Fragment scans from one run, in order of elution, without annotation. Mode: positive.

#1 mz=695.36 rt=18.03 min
strong (>30%): 686.7961 677.7032
medium (5-30%): 678.4619 635.3857 637.5103 283.3036
weak (<5%): 673.1084 676.6638 583.4651 665.4128 687.5154 519.4261 639.4354

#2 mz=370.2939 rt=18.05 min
strong (>30%): 353.2355 227.0905
medium (5-30%): 352.3602

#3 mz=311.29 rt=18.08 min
strong (>30%): 151.1223 275.2674 293.2298 109.0959 165.1532 123.1045
medium (5-30%): 191.2008 137.0974 233.2063 179.1805 95.0919 127.1007 205.1717 149.1476 125.1570 111.0843 177.2194 169.1654 97.1350 251.1881 81.1041 219.2382

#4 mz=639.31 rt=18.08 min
strong (>30%): 583.2484 527.1861
medium (5-30%): 639.3134 582.2449 369.1819 611.3255 526.1832 394.0890 395.0911
weak (<5%): 393.0858 433.1535 181.0258

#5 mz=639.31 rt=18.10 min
strong (>30%): 583.2883
medium (5-30%): 611.3843 582.3508
weak (<5%): 527.2206

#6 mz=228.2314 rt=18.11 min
strong (>30%): 211.1610 193.2453
medium (5-30%): 166.1394 192.1757 133.1111
weak (<5%): 211.8444

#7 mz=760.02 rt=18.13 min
strong (>30%): 743.4586 752.0724 730.0334 742.7020 309.2569 751.2392
medium (5-30%): 647.5350 339.9293 227.1553 171.1004 341.9764 698.8055 676.8784 708.0558 281.1694 725.5110 184.0796 730.7391 741.6725 685.8636 593.4097 655.0261

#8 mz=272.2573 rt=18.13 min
strong (>30%): 255.2314 254.2472
medium (5-30%): 95.0850 109.1008 156.1744 123.1164 254.2833 216.1825 211.2049 244.2625 97.1006
weak (<5%): 137.1318 111.1166 202.1668 149.1323 164.1515 176.1515 148.1203 107.0857

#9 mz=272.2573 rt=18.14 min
strong (>30%): 255.2664 61.9831
medium (5-30%): 254.2545
weak (<5%): 216.2585

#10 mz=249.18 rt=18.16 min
strong (>30%): 231.2054 175.1497
medium (5-30%): 165.1440 193.1622 179.2010 135.0977 151.1189 137.0864 161.1092 163.2015 149.1169 221.2787 203.0934 111.1081 207.2402
weak (<5%): 189.2335 232.1951 176.1289 147.1508

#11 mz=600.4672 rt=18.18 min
strong (>30%): 133.0857
medium (5-30%): 177.1118 117.0907 257.2477
weak (<5%): 184.0729 221.1379 97.1007 111.1164 169.1949 131.0701

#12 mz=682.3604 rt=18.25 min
strong (>30%): 637.3605 665.4971
medium (5-30%): 255.2099 673.8633
weak (<5%): 664.6331

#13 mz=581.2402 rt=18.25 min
strong (>30%): 525.1799 581.2420 393.0861
medium (5-30%): 337.0235 469.1175 239.0468 526.1833
weak (<5%): 147.1169

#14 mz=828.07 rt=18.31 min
strong (>30%): 453.9988 811.0668 339.9675
medium (5-30%): 811.7060 810.2012 635.3559 819.3459 759.5775 453.1051
weak (<5%): 255.1724 797.9181 643.6271 309.3473

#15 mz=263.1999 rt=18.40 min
strong (>30%): 263.2001 135.0803 175.1115
medium (5-30%): 151.0752 165.0908 161.0960 123.1167 149.0959 179.1065 147.0803 189.1272 245.2262 95.0851 109.1009 133.0646 97.1008 245.1902
weak (<5%): 163.1117 107.0488 193.1221 137.1325 135.1167

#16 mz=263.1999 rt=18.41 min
strong (>30%): 245.1949 175.1202
medium (5-30%): 149.1087 135.0799 179.1738 163.1774 189.1037 151.0984 165.0733 161.0851 137.0997 205.0889 177.1572 207.0999 109.1096 193.1202 97.0851
weak (<5%): 217.2197 191.2000 132.1371 121.1467 203.1331

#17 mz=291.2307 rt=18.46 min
strong (>30%): 291.2312 273.2209
medium (5-30%): 245.2261 147.1166 255.2103 109.1009
weak (<5%): 195.1375 95.0851 123.1166 121.1009 163.1482 167.1428 149.1323 235.1697 179.1067 137.1324 153.0905 189.1636 151.1475 273.2570 233.1541 135.0805

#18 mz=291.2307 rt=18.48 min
strong (>30%): 273.2035
medium (5-30%): 245.2259 255.1970 147.0979
weak (<5%): 235.1606 109.1357

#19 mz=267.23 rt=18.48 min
strong (>30%): 267.2315 249.2211
medium (5-30%): 183.1377 137.1324 123.1166 151.1478 95.0851 109.1009 179.1428 231.2106 221.2260 165.1270 113.0595 141.0909 165.1638 155.1068 111.1167
weak (<5%): 197.1535 191.1793 137.0960 97.1008 151.1116

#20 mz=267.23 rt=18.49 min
strong (>30%): 249.2540
medium (5-30%): 183.1470 221.2339 231.1869 165.1632 123.0781 137.0980 151.1023 179.1864 109.0875 197.0830 169.1648
weak (<5%): 211.1525 193.2488 209.1658 97.0871 155.0902 141.1588 191.2047 163.1098

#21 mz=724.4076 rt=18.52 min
strong (>30%): 689.4801 707.4766 706.6125 688.7025
medium (5-30%): 661.5615 364.0963 694.7966 573.5906 716.1279 171.2099 638.2394 665.8284 705.7296 666.6094 617.6389 693.7184 647.4540 637.1683 591.5386 545.2435 664.4465 397.3118

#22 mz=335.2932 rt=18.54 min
strong (>30%): 335.2925
medium (5-30%): 95.0850 109.1008 123.1164 317.2827 137.1322 121.1006 242.2751 241.2726 91.0537 137.0957 135.1167 149.0594 151.1480 92.0570 97.1008 123.0802 163.1479 107.0850 149.1324 179.1430
weak (<5%): 161.1322

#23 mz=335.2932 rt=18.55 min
strong (>30%): 317.3057 335.2948
medium (5-30%): 299.2143 123.0784 165.2063 251.2304 109.1376 95.0395 149.1288 195.1939 289.2673 193.1994 151.1882 179.2027 223.1552 279.2049 221.1752 191.2042 137.1560 265.1841 235.2346 247.2290

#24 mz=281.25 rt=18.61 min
strong (>30%): 263.2674 235.2609
medium (5-30%): 245.2529 207.1754 264.2629 197.1541 137.1471 151.1732 281.2470 183.1343 225.1698 165.1465 211.1838 179.2089 246.2526 123.1220 109.1081 169.1813 155.1490 111.1250 141.1110 223.2359

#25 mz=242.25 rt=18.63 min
strong (>30%): 242.2515
medium (5-30%): 224.1464 225.1877 207.2030 189.1455 206.1703
weak (<5%): 200.1722 169.2134 201.1046 143.1122 166.1257 97.1298 196.2104 184.1982 111.1029 210.1936 215.1918 99.0854 158.1537 198.1654 141.1149 209.1974

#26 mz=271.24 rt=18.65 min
strong (>30%): 253.2797 215.1447 175.1175 163.1158 149.1179
medium (5-30%): 161.1588 147.1269 201.2401 229.2047 189.1734 187.1754 121.0765 243.2314 235.2383 135.1056 95.0776 133.0727 165.1663 123.1502 173.1957 159.1776 119.1013

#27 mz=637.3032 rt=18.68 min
strong (>30%): 581.2417 525.1797
medium (5-30%): 393.0858 637.3049 337.0230
weak (<5%): 469.1172

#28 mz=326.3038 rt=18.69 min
strong (>30%): 326.3045 298.3098
medium (5-30%): 284.2943

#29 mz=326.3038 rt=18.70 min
strong (>30%): 298.3689
medium (5-30%): 309.3273 308.3698 183.1225 291.3330

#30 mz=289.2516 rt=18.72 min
strong (>30%): 271.2663 191.1911 215.2039 233.1865
medium (5-30%): 217.2026 205.1861 163.1428 149.1829 219.1446 177.1775 201.1967 203.2563 135.1674
weak (<5%): 151.1682 261.2999 189.2250 229.1636

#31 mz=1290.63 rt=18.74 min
strong (>30%): 1166.3621 611.2136 1006.6225 1227.7695 1273.6111 1254.3214 862.2499 1044.2247
medium (5-30%): 1272.5553 1244.6353 1250.9901 1058.4777 661.2986 911.2389 1087.2882 971.8822 1035.1650 635.5679 1232.8884 960.3356 1176.8005 1077.7936

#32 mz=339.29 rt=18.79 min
strong (>30%): 321.2684 293.2745
medium (5-30%): 283.2209 303.2629 322.2477
weak (<5%): 265.3043 279.2679 269.1628 237.2358 281.2299

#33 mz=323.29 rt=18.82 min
strong (>30%): 305.2866 323.2913
medium (5-30%): 287.2751 123.1050 265.2605 267.2001 109.0882 165.1964 151.1763 239.1667 221.1677
weak (<5%): 191.1758 179.1806 211.1579 277.3203 137.1489 197.2278 263.3202 177.1822 193.1688 281.1945 111.1060

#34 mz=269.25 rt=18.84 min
strong (>30%): 251.2259 233.2303
medium (5-30%): 149.1103 123.1204 137.1147 111.0960 163.1395 213.2550 127.1293 185.1666
weak (<5%): 141.1864 209.1714 167.2185 97.0870 227.2347 223.2454 199.2235 153.1536 135.0511 125.1304

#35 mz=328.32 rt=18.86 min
strong (>30%): 310.3296
medium (5-30%): 311.2748 267.2692 300.3260
weak (<5%): 272.1622 253.0563 292.2681

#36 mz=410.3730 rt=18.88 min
strong (>30%): 392.3285 393.2847
medium (5-30%): 369.1779 352.4265 365.3264 130.0633 350.3216 289.3165 374.3815 364.3812 351.4011 288.3568 140.1857 368.3031 375.3008
weak (<5%): 336.3473 332.0014 354.3122 378.4561 307.1741 294.2553 123.1569

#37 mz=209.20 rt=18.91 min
strong (>30%): 191.1043 149.0776 167.0157
medium (5-30%): 151.1861
weak (<5%): 121.1028 123.1390

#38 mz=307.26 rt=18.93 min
strong (>30%): 289.2318 251.0815
medium (5-30%): 271.2183 249.2028 223.2345 195.1478 205.1656 237.1983 181.1252 231.2110 191.2048 209.1804 261.2323 193.2272 179.1848 137.1123 167.2072 165.1147 219.1915
weak (<5%): 95.1127 151.1010 149.1242

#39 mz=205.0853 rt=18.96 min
strong (>30%): 149.0949 135.0198
medium (5-30%): 187.1655 123.1514 147.1400
weak (<5%): 95.1294 159.1764

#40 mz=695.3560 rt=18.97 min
strong (>30%): 686.6430
medium (5-30%): 677.7108 678.4637 227.2764
weak (<5%): 665.2954 635.4725 283.2519 639.3809 637.4121 310.3577 309.2402

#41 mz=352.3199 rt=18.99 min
strong (>30%): 95.0850 335.2936 109.1008 123.1166 317.2834
medium (5-30%): 142.1588 137.1323 352.3221 121.1008 135.1165 97.1007 161.1322 307.2987 141.1272 149.1322 107.0851 151.1479 128.0564 163.1479 133.1009 195.1740 153.1273

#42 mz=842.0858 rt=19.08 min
strong (>30%): 468.0117 824.9310 339.9584
medium (5-30%): 486.0969
weak (<5%): 825.6213 657.6594 255.2520

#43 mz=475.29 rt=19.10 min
strong (>30%): 419.1969 363.1628 401.1862
medium (5-30%): 345.1238 307.1085 307.0722

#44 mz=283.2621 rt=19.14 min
strong (>30%): 265.2395 283.2595 247.2673
medium (5-30%): 137.0772 241.2343 213.2625 123.0920 151.1362 109.1152 177.1306 227.2269 237.2589
weak (<5%): 111.1381 181.1558 191.1853 266.3222 83.0975 97.1156 169.2168 209.1999 225.2337 99.0459

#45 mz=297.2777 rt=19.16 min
strong (>30%): 279.2541 261.2423
medium (5-30%): 280.2677 123.0918 241.2373 137.1810 223.1264 177.1626 165.1833
weak (<5%): 179.1838 95.0774 111.0990 163.1503 153.0235 239.1791 149.1298 125.1348 213.1260 205.1382 265.2790 253.2489 127.1244

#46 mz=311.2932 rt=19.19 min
strong (>30%): 151.1558 275.2693 109.1200 165.1637 293.2605 123.1199 191.2021
medium (5-30%): 137.1299 233.2237 95.0916 179.1571 127.0888 205.2279 149.1176 177.1911 111.1515 249.2513 169.1706 193.1477 267.2590 219.1674 251.2363

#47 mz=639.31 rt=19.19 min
strong (>30%): 583.2477 527.1855
medium (5-30%): 582.2444 639.3125 526.1824 369.1816 611.3250 394.0888 395.0906
weak (<5%): 393.0856

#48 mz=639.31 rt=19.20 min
strong (>30%): 583.2434
medium (5-30%): 582.3418 611.3234
weak (<5%): 527.2243

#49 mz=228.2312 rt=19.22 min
strong (>30%): 211.1836 193.1744
medium (5-30%): 210.2322

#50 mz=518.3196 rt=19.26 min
strong (>30%): 459.2806
medium (5-30%): 500.4066 379.3793 501.3323 509.6678
weak (<5%): 473.3476

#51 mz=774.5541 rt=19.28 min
strong (>30%): 757.6071 255.2332
medium (5-30%): 756.8967
weak (<5%): 387.2783

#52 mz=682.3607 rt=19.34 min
strong (>30%): 665.5026 637.3228
medium (5-30%): 255.2343 664.6707 673.8823

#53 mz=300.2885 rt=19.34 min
strong (>30%): 300.2897 283.2626 282.2786
medium (5-30%): 95.0850 239.2364 109.1008 282.3149
weak (<5%): 123.1165 140.1433 97.1008 137.1320

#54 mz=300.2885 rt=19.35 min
strong (>30%): 283.2976 282.3110
medium (5-30%): 300.2890

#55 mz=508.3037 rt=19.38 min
strong (>30%): 341.1896 285.1337 417.1825 191.0618
medium (5-30%): 491.3962 490.4426 367.2738 299.1589 473.2667 463.3694
weak (<5%): 395.4049 135.0635 283.2580 421.2610 499.8051

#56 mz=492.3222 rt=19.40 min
strong (>30%): 475.3088
medium (5-30%): 474.3573
weak (<5%): 447.3765

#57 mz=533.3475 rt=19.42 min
strong (>30%): 515.4014 392.3336 516.4627
medium (5-30%): 524.6795 255.2306 421.3881 475.3236 473.3511 477.3978 497.5390 431.3017 488.5108 391.4294 470.4804 445.4722 514.5060 474.3367 487.4338 339.2407 403.3018
weak (<5%): 498.8422 379.4233

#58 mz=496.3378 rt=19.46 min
strong (>30%): 478.3365
medium (5-30%): 184.0495 479.3361 441.2272 104.0422 451.4164

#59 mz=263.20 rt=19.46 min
strong (>30%): 263.2000
medium (5-30%): 175.1115 135.0803 151.0751 165.0907 179.1064 149.0959 123.1166
weak (<5%): 161.0960 245.1895 189.1272 245.2259 97.1008 163.1115 109.1009 147.0801 177.1275 95.0851 193.1221 137.1325 207.1378 123.0802

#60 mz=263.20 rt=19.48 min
strong (>30%): 245.2152 175.1245
medium (5-30%): 149.1429 135.1241 179.1123 123.1047 165.0983 151.0809 189.1791 177.1804 161.1454 163.1511 97.1205 137.1701 207.1827 205.1872 193.1876 191.1419
weak (<5%): 217.2037 95.1206 219.2185 221.2231

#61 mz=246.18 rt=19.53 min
strong (>30%): 229.1205 228.1564 151.1778
medium (5-30%): 191.0803 177.2223 204.2494 201.2547 211.1064 219.0830 149.1763 134.1154 175.1335 218.2169 231.0613 176.1810 169.1208 154.8926 124.1643 188.1824 133.1060 205.1341 203.2051

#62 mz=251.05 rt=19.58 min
strong (>30%): 233.2628
medium (5-30%): 123.1101 149.1277 125.1230 209.1907 193.2030 177.1861 215.2053
weak (<5%): 121.0696 71.0544 207.1675 232.2343

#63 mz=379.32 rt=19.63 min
strong (>30%): 379.3179 109.1008 361.3094 123.1165 151.1478 149.1321 343.2232 137.1322 233.2260
medium (5-30%): 95.0850 135.1166 121.1009 343.2987 163.1478 111.1165 191.1790 111.0437 137.0958 165.1633 97.1007 177.1633 179.1430

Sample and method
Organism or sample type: Homo sapiens
Acquired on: LTQ Orbitrap Velos
Study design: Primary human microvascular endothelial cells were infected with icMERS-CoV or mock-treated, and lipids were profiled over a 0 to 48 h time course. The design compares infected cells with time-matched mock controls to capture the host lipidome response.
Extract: MPLEx chloroform phase (lipids)
Method: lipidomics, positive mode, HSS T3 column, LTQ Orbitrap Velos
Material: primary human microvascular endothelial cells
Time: 0 h
Treatment: icMERS-CoV infection
Dataset: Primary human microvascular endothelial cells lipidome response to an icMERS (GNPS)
